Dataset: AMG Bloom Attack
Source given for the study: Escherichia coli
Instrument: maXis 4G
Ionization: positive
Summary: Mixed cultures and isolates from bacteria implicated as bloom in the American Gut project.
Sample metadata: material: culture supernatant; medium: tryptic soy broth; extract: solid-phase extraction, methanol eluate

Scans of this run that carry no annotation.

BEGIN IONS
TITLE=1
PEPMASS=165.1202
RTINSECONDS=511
81.0577 7
84.0348 4
95.0474 30
103.0425 5
120.0668 26
122.0716 7
123.0803 5
124.0737 18
125.0665 4
137.0559 4
147.0769 4
148.0655 5
149.0379 2
165.1214 100
END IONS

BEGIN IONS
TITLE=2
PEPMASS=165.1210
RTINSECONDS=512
79.0475 4
95.0467 9
103.0383 6
107.0512 5
120.0656 40
121.0618 11
122.0740 7
124.0725 16
131.0461 5
139.0688 12
139.1132 8
146.0530 6
165.1195 100
END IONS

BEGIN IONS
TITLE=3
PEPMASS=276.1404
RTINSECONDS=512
84.0703 9
91.0433 48
103.0428 14
120.0657 53
122.0842 13
123.1012 8
129.0903 9
139.0563 12
172.0236 13
172.0602 11
173.1065 17
175.0647 23
180.0623 8
182.1097 10
189.1298 9
194.0428 9
210.0740 8
212.2130 10
223.0874 11
231.0855 10
231.1266 16
235.1113 8
256.2353 22
259.0765 16
259.1172 66
260.1249 12
274.2455 46
276.1418 100
END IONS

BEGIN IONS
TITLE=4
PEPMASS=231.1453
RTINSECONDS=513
86.0864 100
87.0889 12
118.0722 3
121.0567 3
185.1498 4
213.1437 2
END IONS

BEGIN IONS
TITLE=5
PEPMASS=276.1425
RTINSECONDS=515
84.0344 7
84.0682 18
85.0543 7
91.0455 13
92.0484 9
112.0663 7
119.0603 7
120.0663 26
130.0501 7
131.0682 9
135.0771 8
151.0734 11
157.0535 7
175.0711 15
186.1109 7
201.1036 7
203.0648 8
210.0255 8
219.0335 11
229.0825 10
231.1255 7
235.1473 10
259.0901 14
259.1170 26
260.1185 19
266.1234 9
274.2465 65
276.1407 100
END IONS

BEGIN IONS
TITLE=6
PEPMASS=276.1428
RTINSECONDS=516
84.0737 32
88.0720 12
91.0468 11
112.0722 13
113.0226 9
115.0406 8
120.0430 11
120.0648 6
121.0733 9
129.0881 15
130.0495 10
139.0720 11
143.0303 9
147.0738 8
169.0828 6
175.0698 9
182.0507 8
202.0585 6
214.0976 9
217.0532 7
222.0789 10
239.1017 15
247.1116 8
247.9597 8
256.2419 7
259.1114 13
274.2478 100
276.1404 68
END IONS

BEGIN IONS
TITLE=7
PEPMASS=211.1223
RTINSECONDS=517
86.0867 16
93.0554 1
95.0521 2
96.0338 2
98.0503 10
125.0541 2
126.1104 2
138.1087 2
151.0185 2
153.0482 3
154.0600 4
155.0826 3
165.0819 1
165.1113 3
167.1148 2
169.0818 2
183.1287 7
185.1514 1
211.1231 100
END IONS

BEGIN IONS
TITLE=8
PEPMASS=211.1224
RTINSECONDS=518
86.0881 15
87.0954 3
98.0508 12
100.0636 3
114.0786 3
122.0700 2
126.0686 3
128.0479 3
138.1147 10
139.1223 3
144.0660 3
154.0573 20
155.0635 2
155.1373 6
158.9577 3
166.1005 1
168.0639 4
169.1656 3
182.0394 2
183.1253 3
184.1328 3
193.0417 2
211.1221 100
END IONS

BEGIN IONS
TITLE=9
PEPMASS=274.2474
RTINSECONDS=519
102.0437 6
106.0378 7
106.0742 17
107.0803 5
107.9504 4
125.0584 8
129.0280 5
143.0562 8
148.0939 5
186.0996 5
186.8778 6
203.0544 5
209.1105 6
213.1030 9
215.0875 4
219.0523 5
220.0815 4
227.0738 6
231.1240 8
256.2368 12
259.1258 5
274.2455 100
END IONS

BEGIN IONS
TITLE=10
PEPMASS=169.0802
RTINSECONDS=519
82.9348 4
98.0533 7
98.0844 8
111.0810 10
111.1051 6
113.0648 7
169.0790 100
END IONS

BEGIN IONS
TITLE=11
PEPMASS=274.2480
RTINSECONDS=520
81.0233 7
100.0644 8
102.0800 5
103.0449 6
119.0658 6
120.0788 5
130.0513 10
168.0752 7
205.0845 6
216.1283 6
216.9740 4
235.9506 5
249.1438 5
255.0944 5
256.2390 6
257.1956 4
260.1254 6
272.2545 4
274.2466 100
END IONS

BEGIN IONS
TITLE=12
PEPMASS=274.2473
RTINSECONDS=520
88.0694 10
98.0786 6
120.0682 6
130.0462 8
161.0561 6
164.1289 9
175.0779 6
203.1230 7
204.0525 9
210.1065 6
227.1126 7
228.0677 9
230.1169 9
256.2287 12
257.2231 8
257.2434 9
257.8854 5
259.1191 6
268.1151 8
274.2458 100
END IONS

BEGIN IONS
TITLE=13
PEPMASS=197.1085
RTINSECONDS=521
98.0501 4
113.0561 2
124.0986 2
126.0670 2
137.0575 2
137.0828 1
154.0578 7
155.0524 2
155.0935 2
169.1189 12
170.1222 1
180.0475 2
197.1085 100
END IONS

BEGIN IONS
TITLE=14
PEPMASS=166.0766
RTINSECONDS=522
95.0489 31
98.0856 12
103.0437 34
107.0370 14
110.0201 12
120.0681 100
121.0695 14
122.0611 24
122.0773 23
123.0780 22
124.0721 96
125.0772 23
133.0628 14
135.0669 19
138.0961 18
140.1112 17
147.0758 8
149.0950 12
END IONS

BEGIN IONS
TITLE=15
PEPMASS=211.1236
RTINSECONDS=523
81.0279 3
86.0490 3
86.0872 12
97.0342 2
98.0483 7
100.0611 2
114.0793 5
125.0586 2
126.0625 2
136.0586 4
138.1101 3
145.0620 3
147.0431 2
147.0953 3
151.0927 2
153.0652 2
153.9909 3
154.0553 5
167.1398 3
168.0645 2
168.1225 5
183.1327 13
185.0479 3
185.1416 3
192.0561 2
192.0837 3
195.0544 3
211.1246 100
END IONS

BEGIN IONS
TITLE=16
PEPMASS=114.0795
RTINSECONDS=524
97.9982 5
98.9959 6
99.9944 6
114.0801 100
END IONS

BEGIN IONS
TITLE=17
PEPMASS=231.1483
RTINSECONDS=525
86.0865 100
87.0888 14
90.9669 3
110.0539 3
118.0686 3
135.1037 2
149.0646 2
153.0260 2
172.1017 2
177.0907 3
185.1505 5
208.8907 2
209.0937 3
213.1321 3
231.1487 27
END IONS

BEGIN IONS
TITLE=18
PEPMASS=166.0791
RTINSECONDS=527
93.0635 13
95.0516 49
97.0647 9
108.0697 10
118.0361 14
120.0671 42
121.0598 10
123.0746 16
123.1550 6
124.0510 12
124.0763 87
125.0712 21
134.0459 11
135.0790 15
138.8484 10
139.1088 29
147.0798 10
149.0557 19
149.0680 17
150.0748 9
166.0808 100
END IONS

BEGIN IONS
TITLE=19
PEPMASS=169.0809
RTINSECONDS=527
90.9690 8
98.0494 28
121.0616 11
122.0766 8
126.0840 10
140.1057 7
141.0846 14
169.0797 100
END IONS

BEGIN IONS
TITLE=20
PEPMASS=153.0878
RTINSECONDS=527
107.1351 6
109.0906 9
110.0496 5
111.0398 11
122.0689 8
123.0789 13
125.0598 8
126.0431 8
135.0784 13
153.0884 100
END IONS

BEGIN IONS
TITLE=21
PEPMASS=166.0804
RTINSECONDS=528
95.0498 7
99.0572 7
110.0550 8
120.0697 100
123.0519 7
123.0795 13
124.0741 40
125.0790 12
126.0583 11
131.0363 5
134.0808 6
137.0925 12
138.0639 8
139.0732 7
139.1088 7
149.0128 7
149.0953 5
150.0625 9
END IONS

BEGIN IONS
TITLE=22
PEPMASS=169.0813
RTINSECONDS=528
98.0485 8
110.0462 11
122.0765 11
126.0792 7
134.0432 7
134.0672 7
138.0722 6
141.0881 7
143.1055 5
152.1272 10
169.0802 100
END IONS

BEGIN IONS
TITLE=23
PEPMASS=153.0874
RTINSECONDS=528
107.0523 12
119.0504 7
121.0581 7
124.0777 10
135.0764 11
137.0639 8
153.0877 100
END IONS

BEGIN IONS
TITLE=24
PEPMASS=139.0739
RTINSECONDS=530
91.0473 6
99.0768 8
102.0600 12
109.0640 9
120.0475 9
121.0651 10
122.0708 6
139.0721 100
END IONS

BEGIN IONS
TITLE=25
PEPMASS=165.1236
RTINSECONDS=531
95.0527 5
103.0428 7
120.0688 26
121.0756 7
124.0739 18
125.0783 3
131.0359 3
132.0417 3
132.0571 5
137.0925 2
139.0928 4
147.0578 5
147.0806 3
149.0920 6
150.0884 3
165.1237 100
END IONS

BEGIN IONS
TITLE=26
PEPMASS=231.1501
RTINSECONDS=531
86.0878 100
87.0919 12
118.0816 5
149.0520 2
156.0607 2
182.0683 3
185.1484 3
231.1533 19
END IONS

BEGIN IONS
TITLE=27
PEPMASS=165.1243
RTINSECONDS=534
95.0510 6
96.0511 1
107.0503 2
108.0462 2
110.0578 2
120.0691 15
121.0731 4
122.0727 2
124.0511 1
124.0751 9
124.1185 3
131.0533 3
135.0748 3
148.0773 3
149.0590 3
149.0917 2
150.0682 2
152.0815 2
165.1246 100
END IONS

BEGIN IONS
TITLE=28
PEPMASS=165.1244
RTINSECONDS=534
95.0524 18
103.0420 9
108.0444 4
120.0690 21
121.0596 2
121.0750 6
122.0830 3
123.0838 6
124.0755 10
125.0709 4
126.0547 5
136.0981 4
139.1092 4
145.0669 2
147.0787 2
148.0738 3
149.0465 3
165.1242 100
END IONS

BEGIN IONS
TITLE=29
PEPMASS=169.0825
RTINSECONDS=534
98.0569 12
128.0836 4
141.0638 5
141.0879 11
151.0642 6
169.0795 100
END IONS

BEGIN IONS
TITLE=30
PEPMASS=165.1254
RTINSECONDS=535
85.0690 2
91.0349 4
91.0530 2
95.0503 16
103.0455 9
105.1054 2
107.0583 3
108.0548 3
115.9557 2
116.9400 2
120.0696 41
121.0712 6
123.0515 3
123.0827 9
124.0760 14
125.0561 5
125.0959 3
126.0558 2
132.0683 3
137.9528 2
139.1111 8
148.0695 3
149.0917 2
152.9353 2
165.1239 100
END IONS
